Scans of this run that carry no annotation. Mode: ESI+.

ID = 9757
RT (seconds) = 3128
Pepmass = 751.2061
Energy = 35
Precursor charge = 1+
"MZ","Height"
"233.056","19"
"271.089","908"
"313.245","29"
"367.303","10"
"403.298","14"
"433.154","45"
"475.225","16"
"485.251","13"
"503.290","125"
"519.136","1000"
"664.960","15"
"733.388","15"

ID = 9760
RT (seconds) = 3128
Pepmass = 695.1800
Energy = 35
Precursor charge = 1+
"MZ","Height"
"271.091","17"
"299.109","62"
"300.213","22"
"315.142","1000"
"447.172","18"
"477.206","52"
"519.182","31"
"545.196","15"
"563.187","408"
"609.148","74"
"677.313","11"

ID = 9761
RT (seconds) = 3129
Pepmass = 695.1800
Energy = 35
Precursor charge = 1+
"MZ","Height"
"299.087","71"
"300.103","27"
"315.154","1000"
"316.138","156"
"447.189","14"
"477.092","45"
"519.178","38"
"545.265","12"
"563.195","429"
"564.263","98"
"609.155","82"
"610.296","20"
"651.210","15"
"677.251","17"

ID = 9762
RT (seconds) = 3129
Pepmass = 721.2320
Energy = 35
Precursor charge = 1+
"MZ","Height"
"253.110","18"
"271.082","1000"
"415.270","12"
"433.085","493"
"443.173","10"
"475.293","19"
"541.295","22"
"559.365","115"
"702.508","21"
"703.378","32"

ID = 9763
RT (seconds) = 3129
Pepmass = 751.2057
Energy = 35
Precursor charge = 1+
"MZ","Height"
"233.077","22"
"271.189","879"
"313.088","22"
"403.291","14"
"433.057","51"
"475.216","22"
"501.333","11"
"503.314","123"
"519.224","1000"
"561.338","11"
"665.286","28"
"689.391","15"
"732.656","15"
"733.388","16"

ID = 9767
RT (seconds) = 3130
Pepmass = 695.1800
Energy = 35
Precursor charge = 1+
"MZ","Height"
"299.130","73"
"300.158","31"
"315.153","1000"
"316.143","155"
"447.186","17"
"477.081","46"
"519.179","44"
"545.201","15"
"563.141","423"
"564.205","92"
"609.122","82"
"610.088","20"
"651.157","20"
"677.142","17"

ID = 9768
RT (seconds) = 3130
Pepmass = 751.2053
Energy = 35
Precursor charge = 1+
"MZ","Height"
"233.097","47"
"271.061","879"
"313.214","20"
"403.323","11"
"433.117","66"
"474.988","13"
"485.387","11"
"503.280","118"
"519.109","1000"
"665.103","26"
"733.190","26"

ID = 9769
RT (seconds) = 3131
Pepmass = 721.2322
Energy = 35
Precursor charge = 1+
"MZ","Height"
"271.071","1000"
"313.349","13"
"423.940","16"
"433.184","538"
"443.409","30"
"452.986","14"
"474.917","15"
"485.347","14"
"523.738","12"
"557.345","38"
"559.382","145"
"574.744","13"
"601.502","13"
"703.324","41"

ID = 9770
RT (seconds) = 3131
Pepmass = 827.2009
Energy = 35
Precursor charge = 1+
"MZ","Height"
"271.075","616"
"291.121","40"
"313.126","16"
"323.215","11"
"433.184","77"
"475.197","34"
"519.186","1000"
"557.159","19"
"561.252","20"
"579.233","51"
"651.270","37"
"703.117","28"
"741.174","26"
"809.036","19"

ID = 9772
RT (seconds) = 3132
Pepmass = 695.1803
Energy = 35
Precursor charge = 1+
"MZ","Height"
"271.034","20"
"299.075","74"
"300.192","15"
"315.140","1000"
"447.251","14"
"477.098","53"
"519.230","40"
"545.279","13"
"563.170","408"
"609.179","83"
"651.171","16"
"677.142","14"

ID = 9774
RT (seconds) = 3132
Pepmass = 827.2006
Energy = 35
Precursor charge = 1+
"MZ","Height"
"271.069","646"
"291.073","56"
"313.182","22"
"433.219","66"
"475.204","35"
"501.232","16"
"519.259","1000"
"557.020","20"
"561.137","19"
"579.309","56"
"651.261","39"
"703.146","16"
"741.275","35"
"809.204","25"

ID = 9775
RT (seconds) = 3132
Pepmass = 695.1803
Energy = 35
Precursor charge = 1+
"MZ","Height"
"271.177","14"
"299.107","65"
"300.194","26"
"315.138","1000"
"316.156","167"
"447.302","20"
"477.238","37"
"519.131","35"
"563.172","423"
"564.259","108"
"609.183","87"
"610.219","20"
"651.223","18"
"677.219","18"

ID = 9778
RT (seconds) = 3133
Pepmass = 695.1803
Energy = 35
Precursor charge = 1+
"MZ","Height"
"271.228","14"
"299.150","71"
"300.184","17"
"315.134","1000"
"447.332","11"
"477.068","54"
"519.151","34"
"545.230","19"
"563.166","405"
"609.144","73"
"676.754","12"
"677.453","13"

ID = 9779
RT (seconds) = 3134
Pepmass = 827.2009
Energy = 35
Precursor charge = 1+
"MZ","Height"
"271.061","579"
"291.079","46"
"309.072","22"
"313.285","22"
"433.148","57"
"475.254","26"
"501.142","17"
"519.176","1000"
"557.174","22"
"561.224","16"
"579.154","38"
"651.232","35"
"741.073","24"
"809.246","21"

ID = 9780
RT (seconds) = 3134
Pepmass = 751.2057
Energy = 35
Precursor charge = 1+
"MZ","Height"
"233.088","57"
"271.068","869"
"313.184","13"
"367.101","11"
"433.227","68"
"475.132","34"
"503.223","103"
"519.147","1000"
"665.116","36"
"733.288","13"

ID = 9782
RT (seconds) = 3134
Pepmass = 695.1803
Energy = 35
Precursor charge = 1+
"MZ","Height"
"299.059","71"
"300.096","28"
"315.172","1000"
"316.273","186"
"447.218","23"
"477.124","39"
"478.211","17"
"519.156","36"
"563.195","424"
"564.250","131"
"609.194","87"
"610.179","21"
"651.215","18"
"677.152","16"

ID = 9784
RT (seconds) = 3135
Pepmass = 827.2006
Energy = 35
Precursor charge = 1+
"MZ","Height"
"271.084","627"
"291.140","44"
"309.069","16"
"313.185","17"
"433.134","65"
"475.237","25"
"501.323","18"
"519.174","1000"
"557.224","27"
"561.210","19"
"579.213","53"
"651.246","33"
"741.153","30"
"809.217","30"

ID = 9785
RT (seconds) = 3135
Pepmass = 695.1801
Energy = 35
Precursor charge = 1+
"MZ","Height"
"271.137","18"
"299.173","70"
"300.131","17"
"315.116","1000"
"357.246","13"
"447.238","21"
"477.087","52"
"519.150","42"
"545.250","13"
"563.216","406"
"609.155","76"
"651.179","16"
"676.435","14"
"677.274","12"

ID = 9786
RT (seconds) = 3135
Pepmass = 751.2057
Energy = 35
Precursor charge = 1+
"MZ","Height"
"233.152","56"
"271.074","859"
"301.133","17"
"313.183","12"
"433.191","67"
"463.345","10"
"475.227","23"
"485.226","11"
"501.180","14"
"503.143","72"
"519.154","1000"
"665.228","37"
"733.320","12"

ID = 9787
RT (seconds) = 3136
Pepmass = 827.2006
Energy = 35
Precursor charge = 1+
"MZ","Height"
"271.095","529"
"272.131","27"
"291.183","52"
"313.141","16"
"433.109","66"
"475.224","23"
"519.168","1000"
"520.288","59"
"557.190","16"
"561.113","18"
"579.181","52"
"651.199","32"
"741.091","33"
"809.248","19"

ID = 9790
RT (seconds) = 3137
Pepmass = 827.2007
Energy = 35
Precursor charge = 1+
"MZ","Height"
"271.059","586"
"291.175","45"
"309.065","12"
"313.186","17"
"433.096","66"
"475.207","24"
"519.212","1000"
"557.180","21"
"561.136","17"
"579.310","45"
"651.208","44"
"703.061","17"
"741.274","13"
"809.380","11"

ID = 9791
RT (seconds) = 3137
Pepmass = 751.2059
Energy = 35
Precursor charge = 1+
"MZ","Height"
"233.086","37"
"271.082","906"
"301.157","20"
"313.114","16"
"367.111","10"
"433.128","85"
"475.156","43"
"501.133","21"
"503.304","83"
"519.155","1000"
"665.262","27"
"733.363","13"

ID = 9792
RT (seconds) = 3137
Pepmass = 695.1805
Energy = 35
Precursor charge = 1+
"MZ","Height"
"271.218","16"
"299.083","71"
"300.009","12"
"315.110","1000"
"357.175","11"
"447.290","16"
"477.076","42"
"519.178","32"
"563.131","445"
"609.127","54"
"651.074","15"
"662.309","24"
"676.330","15"
"677.346","17"

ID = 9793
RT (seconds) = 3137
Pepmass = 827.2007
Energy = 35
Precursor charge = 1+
"MZ","Height"
"271.084","514"
"291.185","40"
"313.194","15"
"433.109","64"
"475.134","26"
"519.153","1000"
"520.200","28"
"557.207","19"
"561.240","22"
"579.219","51"
"651.202","37"
"703.128","18"
"741.175","21"
"809.155","20"

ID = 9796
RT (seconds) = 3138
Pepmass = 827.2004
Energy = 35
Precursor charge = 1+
"MZ","Height"
"271.125","646"
"291.211","61"
"313.178","19"
"433.200","64"
"475.227","25"
"501.137","17"
"519.139","1000"
"557.257","19"
"561.195","13"
"579.164","44"
"651.226","44"
"703.374","15"
"741.082","15"
"809.312","17"

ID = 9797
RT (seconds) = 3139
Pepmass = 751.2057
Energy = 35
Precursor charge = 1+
"MZ","Height"
"233.128","47"
"271.070","830"
"301.098","27"
"367.178","11"
"433.188","86"
"463.041","14"
"475.269","47"
"503.266","94"
"519.151","1000"
"665.321","55"
"689.181","11"
"715.049","10"
"733.301","19"

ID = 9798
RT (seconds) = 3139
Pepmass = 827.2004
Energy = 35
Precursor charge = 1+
"MZ","Height"
"271.105","559"
"272.093","31"
"291.101","46"
"433.117","67"
"475.166","22"
"501.214","15"
"519.162","1000"
"520.169","86"
"557.148","26"
"579.238","49"
"651.166","43"
"703.293","15"
"741.055","24"
"809.112","15"

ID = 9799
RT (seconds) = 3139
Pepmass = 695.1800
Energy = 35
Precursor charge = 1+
"MZ","Height"
"270.990","24"
"299.110","61"
"300.152","15"
"315.112","1000"
"357.283","14"
"447.154","30"
"477.167","42"
"519.228","34"
"563.144","435"
"609.156","58"
"651.267","20"
"662.297","28"
"676.384","19"
"677.265","16"

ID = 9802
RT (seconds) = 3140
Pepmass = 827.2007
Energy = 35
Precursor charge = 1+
"MZ","Height"
"271.059","651"
"291.128","61"
"313.149","16"
"433.213","77"
"475.168","19"
"501.252","14"
"519.144","1000"
"557.159","23"
"561.196","10"
"579.254","52"
"651.253","33"
"703.145","15"
"741.169","24"
"809.274","14"

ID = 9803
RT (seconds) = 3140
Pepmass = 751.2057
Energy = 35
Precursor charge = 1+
"MZ","Height"
"233.118","40"
"271.107","842"
"301.223","43"
"313.104","19"
"367.208","14"
"433.129","75"
"463.120","21"
"475.219","31"
"501.195","23"
"503.248","79"
"519.168","1000"
"665.200","38"
"732.457","13"
"733.312","12"

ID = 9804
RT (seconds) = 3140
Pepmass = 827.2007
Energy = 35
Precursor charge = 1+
"MZ","Height"
"271.101","521"
"272.084","19"
"291.222","47"
"313.113","17"
"433.117","61"
"475.233","23"
"519.179","1000"
"520.246","45"
"557.224","23"
"561.214","21"
"579.161","49"
"651.239","43"
"703.234","14"
"741.223","27"

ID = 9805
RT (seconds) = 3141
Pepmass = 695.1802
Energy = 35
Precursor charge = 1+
"MZ","Height"
"271.187","16"
"299.105","76"
"300.149","18"
"315.142","1000"
"357.183","15"
"447.214","27"
"477.100","42"
"519.053","35"
"563.119","465"
"609.179","59"
"651.343","23"
"662.350","40"
"676.334","22"
"677.387","22"

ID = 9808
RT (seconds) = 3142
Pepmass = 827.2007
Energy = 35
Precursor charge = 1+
"MZ","Height"
"271.081","604"
"291.168","48"
"309.118","15"
"313.280","12"
"433.092","65"
"475.192","19"
"501.235","17"
"519.180","1000"
"557.263","19"
"561.235","23"
"579.294","39"
"651.230","34"
"703.202","13"
"741.315","19"

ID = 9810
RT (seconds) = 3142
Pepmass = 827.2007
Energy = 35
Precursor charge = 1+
"MZ","Height"
"271.105","557"
"272.097","22"
"291.178","40"
"433.119","73"
"475.200","30"
"501.199","19"
"519.167","1000"
"520.142","56"
"557.235","22"
"561.215","19"
"579.185","60"
"651.194","32"
"703.155","29"
"741.122","23"

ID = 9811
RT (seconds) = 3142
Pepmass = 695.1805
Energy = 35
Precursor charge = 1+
"MZ","Height"
"299.064","68"
"300.146","21"
"315.139","1000"
"447.245","32"
"477.131","27"
"519.303","21"
"545.124","10"
"563.215","509"
"609.253","39"
"651.346","26"
"662.277","37"
"676.301","28"
"677.283","20"

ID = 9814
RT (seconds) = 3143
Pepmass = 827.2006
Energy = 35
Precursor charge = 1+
"MZ","Height"
"271.073","605"
"291.201","42"
"308.953","16"
"313.180","16"
"433.214","78"
"475.267","27"
"519.135","1000"
"557.158","17"
"561.296","16"
"579.177","51"
"651.324","31"
"703.141","27"
"741.070","32"
"809.379","14"

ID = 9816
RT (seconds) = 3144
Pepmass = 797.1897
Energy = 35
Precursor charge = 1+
"MZ","Height"
"261.077","33"
"271.091","553"
"313.201","15"
"403.153","23"
"433.144","57"
"475.226","18"
"501.215","12"
"519.201","1000"
"527.075","17"
"549.241","55"
"651.285","39"
"665.252","13"
"711.158","33"
"779.236","16"

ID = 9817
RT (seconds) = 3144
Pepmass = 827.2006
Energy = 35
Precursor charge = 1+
"MZ","Height"
"271.110","510"
"272.183","19"
"291.106","37"
"433.107","67"
"475.140","22"
"519.173","1000"
"520.247","51"
"557.234","22"
"561.263","22"
"579.228","53"
"651.328","29"
"703.165","17"
"741.166","27"
"809.327","20"

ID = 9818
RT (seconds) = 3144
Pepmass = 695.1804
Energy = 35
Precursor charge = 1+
"MZ","Height"
"271.252","12"
"299.114","72"
"300.153","18"
"315.115","1000"
"447.190","42"
"477.141","28"
"519.162","21"
"563.142","480"
"609.193","29"
"651.438","11"
"662.316","33"
"663.395","12"
"676.361","14"
"677.331","13"

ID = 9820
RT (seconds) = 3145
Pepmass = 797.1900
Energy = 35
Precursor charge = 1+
"MZ","Height"
"261.173","38"
"271.097","577"
"403.265","19"
"433.193","77"
"475.202","29"
"501.302","19"
"519.188","1000"
"527.092","17"
"549.334","54"
"561.197","11"
"651.184","37"
"711.228","27"
"779.369","13"

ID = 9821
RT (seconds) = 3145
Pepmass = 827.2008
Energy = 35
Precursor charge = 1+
"MZ","Height"
"271.095","570"
"291.196","49"
"313.189","19"
"433.260","64"
"475.259","27"
"501.066","14"
"519.140","1000"
"557.186","14"
"561.264","25"
"579.135","45"
"651.247","40"
"703.022","12"
"741.008","27"
"809.368","23"

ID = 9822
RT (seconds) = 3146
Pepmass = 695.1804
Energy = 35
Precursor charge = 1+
"MZ","Height"
"271.188","14"
"299.083","74"
"300.148","19"
"315.138","1000"
"447.241","42"
"477.238","19"
"519.288","15"
"545.173","11"
"563.148","505"
"609.243","32"
"651.449","19"
"662.145","34"
"676.386","26"
"677.398","17"

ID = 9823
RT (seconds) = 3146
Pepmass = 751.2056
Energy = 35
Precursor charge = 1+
"MZ","Height"
"233.122","29"
"271.073","770"
"301.166","117"
"367.217","12"
"433.098","79"
"463.207","67"
"475.131","22"
"503.379","76"
"519.251","1000"
"589.431","13"
"665.165","41"
"689.210","12"
"715.092","11"
"732.755","28"

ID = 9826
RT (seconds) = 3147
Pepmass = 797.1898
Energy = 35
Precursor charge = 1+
"MZ","Height"
"261.159","47"
"271.161","611"
"313.190","19"
"403.292","23"
"433.219","72"
"475.224","31"
"501.272","17"
"519.152","1000"
"527.183","19"
"531.153","12"
"549.287","45"
"651.136","40"
"711.146","21"
"779.082","18"

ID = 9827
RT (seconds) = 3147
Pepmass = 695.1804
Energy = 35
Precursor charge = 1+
"MZ","Height"
"271.164","19"
"299.131","71"
"300.135","21"
"315.149","1000"
"357.173","12"
"447.277","56"
"477.102","11"
"519.173","13"
"545.270","14"
"563.134","541"
"609.318","17"
"662.319","38"
"676.369","23"
"677.329","11"

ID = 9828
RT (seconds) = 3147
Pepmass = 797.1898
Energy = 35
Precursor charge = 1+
"MZ","Height"
"261.183","41"
"271.066","500"
"272.241","17"
"403.288","13"
"433.113","58"
"475.173","26"
"501.232","13"
"519.165","1000"
"520.257","54"
"527.136","15"
"549.161","67"
"651.165","39"
"711.133","27"
"779.198","19"

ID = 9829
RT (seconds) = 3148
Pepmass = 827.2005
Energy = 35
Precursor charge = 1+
"MZ","Height"
"271.088","555"
"291.182","36"
"308.954","17"
"313.160","21"
"433.195","80"
"475.238","25"
"519.179","1000"
"557.216","18"
"579.214","51"
"650.976","32"
"695.296","12"
"703.039","13"
"741.170","33"
"809.319","30"

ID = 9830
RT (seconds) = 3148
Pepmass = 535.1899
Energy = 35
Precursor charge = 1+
"MZ","Height"
"263.215","160"
"271.077","24"
"287.193","104"
"326.216","56"
"405.108","1000"
"431.113","15"
"449.282","18"
"473.375","20"
"490.234","15"
"491.272","46"
"499.360","18"
"501.126","17"
"517.093","550"
"519.148","17"

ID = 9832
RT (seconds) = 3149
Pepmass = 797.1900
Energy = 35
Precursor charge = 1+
"MZ","Height"
"261.184","43"
"271.096","562"
"313.186","20"
"403.163","20"
"433.106","67"
"475.234","28"
"501.278","12"
"519.127","1000"
"527.231","13"
"549.272","59"
"651.312","34"
"711.120","19"
"779.388","11"

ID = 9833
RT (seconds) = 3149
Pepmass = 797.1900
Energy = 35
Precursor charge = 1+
"MZ","Height"
"261.098","31"
"271.091","497"
"272.085","20"
"403.234","12"
"433.143","57"
"475.192","24"
"519.175","1000"
"520.208","66"
"527.181","14"
"549.223","55"
"561.107","13"
"651.206","38"
"711.055","26"
"779.198","18"

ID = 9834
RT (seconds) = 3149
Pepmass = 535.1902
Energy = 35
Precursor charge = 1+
"MZ","Height"
"263.069","190"
"273.311","13"
"287.168","51"
"326.169","71"
"405.115","1000"
"449.319","21"
"452.133","14"
"464.344","19"
"491.412","51"
"498.037","14"
"503.181","12"
"506.593","13"
"516.738","214"
"517.341","344"

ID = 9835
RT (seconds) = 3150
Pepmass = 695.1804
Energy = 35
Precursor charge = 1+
"MZ","Height"
"271.175","14"
"299.119","67"
"300.188","19"
"315.183","1000"
"357.163","10"
"447.129","43"
"563.237","447"
"609.209","12"
"662.471","20"
"676.298","26"
"677.148","14"

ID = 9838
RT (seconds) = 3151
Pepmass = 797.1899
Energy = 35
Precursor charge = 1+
"MZ","Height"
"261.044","37"
"271.053","549"
"313.182","18"
"403.117","13"
"433.185","73"
"475.287","19"
"519.128","1000"
"549.276","45"
"561.234","11"
"651.296","38"
"711.125","24"
"779.392","15"

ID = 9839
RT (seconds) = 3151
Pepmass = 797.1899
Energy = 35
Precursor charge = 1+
"MZ","Height"
"261.141","35"
"271.109","462"
"272.098","20"
"313.161","14"
"403.265","15"
"433.116","59"
"475.164","23"
"519.196","1000"
"520.162","52"
"549.200","58"
"561.118","15"
"651.216","40"
"711.130","26"
"779.213","19"

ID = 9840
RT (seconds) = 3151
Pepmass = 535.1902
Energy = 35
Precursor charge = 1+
"MZ","Height"
"245.018","12"
"263.207","217"
"271.163","16"
"287.020","47"
"326.103","57"
"405.184","1000"
"449.248","12"
"489.254","17"
"491.216","23"
"493.701","17"
"499.448","12"
"507.308","24"
"516.462","73"
"517.244","490"

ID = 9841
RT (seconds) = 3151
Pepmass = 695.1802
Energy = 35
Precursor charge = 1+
"MZ","Height"
"271.036","16"
"299.099","57"
"300.163","17"
"315.123","1000"
"357.183","14"
"411.220","12"
"447.266","41"
"475.321","13"
"477.143","17"
"519.087","18"
"563.188","494"
"609.215","15"
"662.305","19"
"676.395","22"

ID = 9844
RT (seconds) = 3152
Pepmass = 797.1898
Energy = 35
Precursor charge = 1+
"MZ","Height"
"261.107","42"
"271.084","611"
"313.184","17"
"403.219","17"
"433.197","73"
"475.298","33"
"501.249","13"
"519.141","1000"
"527.216","13"
"549.232","54"
"561.237","11"
"651.225","57"
"711.201","27"
"779.235","20"

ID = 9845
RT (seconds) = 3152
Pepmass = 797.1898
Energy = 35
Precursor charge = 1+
"MZ","Height"
"261.155","36"
"271.115","494"
"272.187","46"
"313.155","14"
"433.113","57"
"475.225","24"
"519.182","1000"
"520.193","125"
"527.114","14"
"549.143","60"
"550.284","14"
"651.140","44"
"711.075","29"
"779.254","20"

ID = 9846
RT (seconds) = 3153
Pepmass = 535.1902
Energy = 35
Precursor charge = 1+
"MZ","Height"
"263.155","203"
"287.142","57"
"305.108","17"
"326.365","31"
"345.063","16"
"401.051","16"
"405.228","1000"
"491.320","25"
"503.161","15"
"507.469","26"
"516.663","167"
"517.315","389"
"519.208","21"
"525.961","27"

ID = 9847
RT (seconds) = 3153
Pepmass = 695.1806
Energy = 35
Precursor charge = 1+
"MZ","Height"
"271.215","20"
"299.116","70"
"300.138","18"
"315.135","1000"
"357.237","16"
"447.264","55"
"475.246","14"
"477.154","16"
"518.817","17"
"563.212","524"
"609.227","15"
"662.382","27"
"676.235","36"
"677.313","15"

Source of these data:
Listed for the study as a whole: Petroselinum crispum, blank sample
Instrument: LTQ-FT (Thermo Fisher Scientific)
Sample: treatment: cultivation shelf grown, 34S labeled; organism: Petroselinum crispum; tissue: shoot
Study: LC-MS analysis of parsley
Accession: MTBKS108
